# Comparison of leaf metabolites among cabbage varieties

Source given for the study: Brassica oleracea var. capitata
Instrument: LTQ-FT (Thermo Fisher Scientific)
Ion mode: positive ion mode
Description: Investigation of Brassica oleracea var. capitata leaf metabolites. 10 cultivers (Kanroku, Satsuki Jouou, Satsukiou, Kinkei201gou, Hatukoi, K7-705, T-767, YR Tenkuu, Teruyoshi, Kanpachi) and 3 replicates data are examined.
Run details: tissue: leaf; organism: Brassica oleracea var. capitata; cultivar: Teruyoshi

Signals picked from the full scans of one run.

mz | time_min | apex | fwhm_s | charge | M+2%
1119.792 | 49.66 | 5.1e3 | 17 | - | -
1123.794 | 49.68 | 1.1e4 | 66 | 1 | -
494.121 | 49.68 | 1.0e4 | 18 | - | -
1126.621 | 49.68 | 7.9e3 | 20 | - | -
308.000 | 49.71 | 3.8e4 | 11 | - | -
641.270 | 49.71 | 1.8e4 | 21 | - | -
1041.486 | 49.71 | 1.2e4 | 41 | - | -
810.453 | 49.71 | 9.5e3 | 12 | 2 | -
223.544 | 49.71 | 8.5e3 | 14 | - | -
1139.725 | 49.71 | 7.4e3 | 16 | - | -
631.397 | 49.74 | 1.6e4 | 30 | - | -
1061.681 | 49.74 | 7.3e3 | 9 | - | -
810.342 | 49.74 | 6.3e3 | 20 | - | -
309.997 | 49.77 | 2.6e4 | 9 | - | -
311.995 | 49.77 | 1.2e4 | 34 | - | -
1043.656 | 49.77 | 8.4e3 | 13 | - | -
376.021 | 49.80 | 1.8e4 | 16 | - | -
864.584 | 49.80 | 1.7e4 | 15 | - | -
327.271 | 49.80 | 1.5e4 | 45 | - | -
1139.578 | 49.80 | 1.5e4 | 36 | - | -
382.029 | 49.83 | 3.6e4 | 90 | - | -
765.519 | 49.83 | 2.2e4 | 27 | - | -
818.413 | 49.83 | 1.7e4 | 85 | - | -
1125.724 | 49.83 | 1.6e4 | 20 | - | -
551.852 | 49.83 | 1.1e4 | 13 | - | -
235.165 | 49.86 | 3.6e4 | 27 | - | -
309.997 | 49.86 | 2.3e4 | 9 | - | -
1183.664 | 49.86 | 2.3e4 | 24 | 2 | -
1219.779 | 49.86 | 1.9e4 | 91 | - | -
585.429 | 49.86 | 1.2e4 | 31 | - | -
765.553 | 49.86 | 1.2e4 | 25 | - | -
235.161 | 49.86 | 6.3e3 | 22 | - | -
770.490 | 49.89 | 2.8e4 | 29 | - | -
379.044 | 49.89 | 1.3e4 | 15 | - | -
764.566 | 49.89 | 9.9e3 | 25 | - | -
237.187 | 49.89 | 8.3e3 | 15 | - | -
1123.825 | 49.89 | 5.4e3 | 15 | - | -
1355.779 | 49.93 | 3.3e4 | 32 | 1 | 39
235.166 | 49.93 | 2.8e4 | 15 | - | -
266.232 | 49.93 | 1.6e4 | 63 | - | -
628.172 | 49.93 | 8.2e3 | 54 | - | -
716.527 | 49.93 | 6.0e3 | 9 | - | -
769.470 | 49.96 | 1.0e4 | 18 | - | -
540.928 | 49.96 | 5.4e3 | 15 | - | -
764.493 | 49.99 | 3.4e4 | 29 | 1 | -
764.515 | 49.99 | 2.9e4 | 25 | - | -
1184.668 | 49.99 | 2.3e4 | 25 | - | -
769.445 | 49.99 | 1.1e4 | 7 | - | -
556.442 | 50.02 | 2.4e4 | 11 | - | -
497.111 | 50.02 | 9.9e3 | 49 | - | -
629.193 | 50.05 | 2.5e4 | 49 | - | -
376.021 | 50.05 | 2.1e4 | 16 | - | -
378.018 | 50.05 | 1.6e4 | 13 | - | -
1122.536 | 50.05 | 1.1e4 | 12 | - | -
376.051 | 50.05 | 1.0e4 | 13 | - | -
309.997 | 50.08 | 2.7e4 | 9 | - | -
1218.776 | 50.08 | 2.4e4 | 104 | - | -
785.460 | 50.08 | 1.6e4 | 25 | 1 | -
770.474 | 50.08 | 7.5e3 | 13 | - | -
587.458 | 50.11 | 1.4e4 | 24 | - | -
715.456 | 50.11 | 8.0e3 | 18 | - | -
1119.653 | 50.14 | 1.5e4 | 171 | - | -
1200.763 | 50.14 | 1.2e4 | 63 | - | -
611.168 | 50.14 | 1.1e4 | 18 | - | -
379.047 | 50.14 | 8.4e3 | 18 | - | -
249.206 | 50.14 | 7.4e3 | 11 | - | -
1060.681 | 50.17 | 1.3e4 | 32 | - | -
818.914 | 50.17 | 9.3e3 | 16 | - | -
512.416 | 50.20 | 2.7e4 | 13 | - | -
1127.691 | 50.20 | 9.8e3 | 22 | - | -
1124.796 | 50.20 | 9.8e3 | 18 | - | -
378.048 | 50.20 | 8.5e3 | 38 | - | -
235.165 | 50.23 | 3.4e4 | 16 | - | -
1104.706 | 50.26 | 1.2e4 | 38 | - | -
1140.582 | 50.26 | 1.1e4 | 23 | - | -
541.281 | 50.29 | 2.5e4 | 36 | - | -
726.344 | 50.32 | 2.4e4 | 83 | - | -
555.175 | 50.32 | 1.3e4 | 23 | - | -
378.018 | 50.35 | 1.6e4 | 18 | - | -
470.357 | 50.35 | 1.3e4 | 25 | - | -
468.389 | 50.41 | 2.9e4 | 15 | - | -
723.460 | 50.41 | 9.9e3 | 16 | - | -
727.348 | 50.44 | 1.4e4 | 20 | - | -
1065.638 | 50.47 | 3.1e4 | 173 | - | -
309.997 | 50.47 | 3.0e4 | 13 | - | -
733.581 | 50.47 | 2.8e4 | 11 | - | -
727.395 | 50.47 | 1.0e4 | 78 | - | -
657.264 | 50.47 | 8.8e3 | 14 | - | -
1139.730 | 50.47 | 8.6e3 | 38 | - | -
612.289 | 50.50 | 9.8e3 | 31 | - | -
366.272 | 50.53 | 3.7e4 | 24 | - | -
1341.840 | 50.53 | 3.1e4 | 31 | 1 | -
1177.197 | 50.53 | 2.6e4 | 33 | - | -
1132.740 | 50.53 | 1.8e4 | 42 | - | -
1060.682 | 50.53 | 1.4e4 | 33 | - | -
1107.591 | 50.53 | 9.6e3 | 18 | - | -
733.550 | 50.56 | 3.1e4 | 20 | - | -
777.233 | 50.56 | 1.1e4 | 20 | - | -
556.173 | 50.59 | 1.1e4 | 15 | - | -
1039.488 | 50.59 | 1.0e4 | 7 | - | -
1340.837 | 50.62 | 3.6e4 | 33 | - | -
754.545 | 50.62 | 3.4e4 | 38 | 1 | -
781.520 | 50.62 | 7.6e3 | 20 | - | -
1176.194 | 50.65 | 2.5e4 | 31 | 2 | -
424.363 | 50.65 | 2.5e4 | 7 | - | -
850.252 | 50.65 | 1.8e4 | 33 | - | -
758.570 | 50.65 | 1.6e4 | 47 | - | -
1118.788 | 50.65 | 1.0e4 | 16 | - | -
770.519 | 50.65 | 1.0e4 | 22 | - | -
382.035 | 50.65 | 7.4e3 | 13 | - | -
733.582 | 50.68 | 3.1e4 | 11 | - | -
266.232 | 50.71 | 1.1e4 | 11 | - | -
1495.769 | 50.74 | 2.1e4 | 178 | - | -
780.516 | 50.74 | 1.6e4 | 22 | - | -
1044.849 | 50.74 | 9.7e3 | 25 | - | -
309.997 | 50.77 | 3.0e4 | 18 | - | -
378.018 | 50.80 | 2.3e4 | 24 | - | -
380.337 | 50.80 | 1.4e4 | 13 | - | -
851.251 | 50.80 | 1.2e4 | 22 | - | -
308.000 | 50.83 | 4.0e4 | 18 | - | -
703.214 | 50.83 | 2.1e4 | 13 | - | -
1102.637 | 50.83 | 8.7e3 | 11 | - | -
376.022 | 50.86 | 2.3e4 | 45 | - | -
737.495 | 50.86 | 1.7e4 | 34 | - | -
810.939 | 50.86 | 1.1e4 | 20 | - | -
1124.796 | 50.86 | 1.0e4 | 36 | - | -
1066.641 | 50.92 | 2.2e4 | 154 | - | -
1200.765 | 50.92 | 1.9e4 | 7 | - | -
818.414 | 50.92 | 1.6e4 | 27 | 2 | -
732.483 | 50.92 | 1.5e4 | 63 | - | -
1125.723 | 50.92 | 1.4e4 | 20 | - | -
1372.380 | 50.92 | 1.1e4 | 24 | - | -
844.689 | 50.92 | 1.1e4 | 16 | - | -
930.614 | 50.92 | 1.0e4 | 16 | - | -
726.477 | 50.92 | 8.1e3 | 9 | - | -
1286.170 | 50.95 | 1.3e4 | 22 | - | -
751.536 | 50.95 | 1.2e4 | 32 | - | -
812.421 | 50.95 | 9.5e3 | 22 | - | -
810.455 | 50.95 | 8.0e3 | 36 | - | -
811.401 | 50.98 | 1.5e4 | 18 | - | -
1061.684 | 50.98 | 1.2e4 | 7 | - | -
782.559 | 50.98 | 9.9e3 | 13 | - | -
1101.768 | 50.98 | 9.5e3 | 18 | - | -
496.117 | 50.98 | 8.4e3 | 16 | - | -
381.028 | 50.98 | 8.2e3 | 42 | - | -
736.491 | 51.01 | 2.7e4 | 42 | - | -
726.344 | 51.01 | 2.6e4 | 9 | - | -
738.479 | 51.01 | 2.1e4 | 11 | - | -
359.749 | 51.01 | 1.3e4 | 25 | - | -
1121.734 | 51.01 | 1.2e4 | 38 | - | -
770.569 | 51.01 | 1.2e4 | 14 | - | -
768.525 | 51.04 | 1.6e4 | 20 | 1 | -
377.046 | 51.04 | 1.4e4 | 25 | - | -
380.039 | 51.07 | 2.7e4 | 16 | - | -
773.518 | 51.07 | 2.3e4 | 27 | - | -
1122.643 | 51.07 | 1.6e4 | 11 | - | -
269.815 | 51.07 | 1.4e4 | 25 | - | -
769.551 | 51.07 | 1.1e4 | 23 | - | -
359.744 | 51.07 | 1.1e4 | 20 | - | -
308.000 | 51.10 | 3.6e4 | 23 | - | -
609.270 | 51.10 | 3.5e4 | 31 | - | -
377.037 | 51.10 | 2.8e4 | 31 | - | -
1127.693 | 51.10 | 1.3e4 | 52 | - | -
768.582 | 51.10 | 1.2e4 | 22 | - | -
811.876 | 51.10 | 7.2e3 | 20 | - | -
589.483 | 51.13 | 3.0e4 | 31 | - | -
430.371 | 51.13 | 2.3e4 | 36 | - | -
235.165 | 51.13 | 1.9e4 | 16 | - | -
1359.812 | 51.13 | 1.9e4 | 18 | - | -
1017.499 | 51.13 | 1.0e4 | 9 | - | -
628.169 | 51.13 | 4.9e3 | 13 | - | -
768.547 | 51.16 | 2.2e4 | 25 | - | -
1107.675 | 51.16 | 2.1e4 | 18 | - | -
667.607 | 51.16 | 1.2e4 | 32 | - | -
1040.482 | 51.16 | 1.1e4 | 13 | - | -
702.537 | 51.16 | 1.0e4 | 27 | - | -
774.521 | 51.19 | 1.7e4 | 14 | - | -
1101.634 | 51.19 | 1.5e4 | 69 | - | -
704.209 | 51.19 | 1.3e4 | 29 | - | -
828.657 | 51.22 | 2.3e4 | 59 | - | -
470.357 | 51.22 | 1.4e4 | 23 | - | -
1104.707 | 51.22 | 1.2e4 | 49 | - | -
590.486 | 51.22 | 1.1e4 | 18 | - | -
336.326 | 51.25 | 2.4e4 | 18 | - | -
733.538 | 51.25 | 9.8e3 | 20 | - | -
377.050 | 51.25 | 9.8e3 | 11 | - | -
1360.814 | 51.28 | 1.5e4 | 27 | - | -
1140.573 | 51.28 | 1.3e4 | 61 | - | -
612.289 | 51.28 | 1.2e4 | 73 | - | -
609.315 | 51.28 | 7.9e3 | 27 | - | -
768.597 | 51.28 | 5.9e3 | 27 | - | -
1101.771 | 51.31 | 1.0e4 | 16 | - | -
658.510 | 51.34 | 1.8e4 | 40 | - | -
1118.651 | 51.37 | 1.8e4 | 134 | - | -
755.548 | 51.37 | 1.2e4 | 27 | - | -
851.253 | 51.40 | 1.4e4 | 45 | - | -
810.455 | 51.40 | 8.4e3 | 20 | - | -
366.272 | 51.43 | 2.6e4 | 25 | - | -
1123.793 | 51.43 | 1.5e4 | 50 | - | -
1340.837 | 51.46 | 3.8e4 | 31 | 1 | -
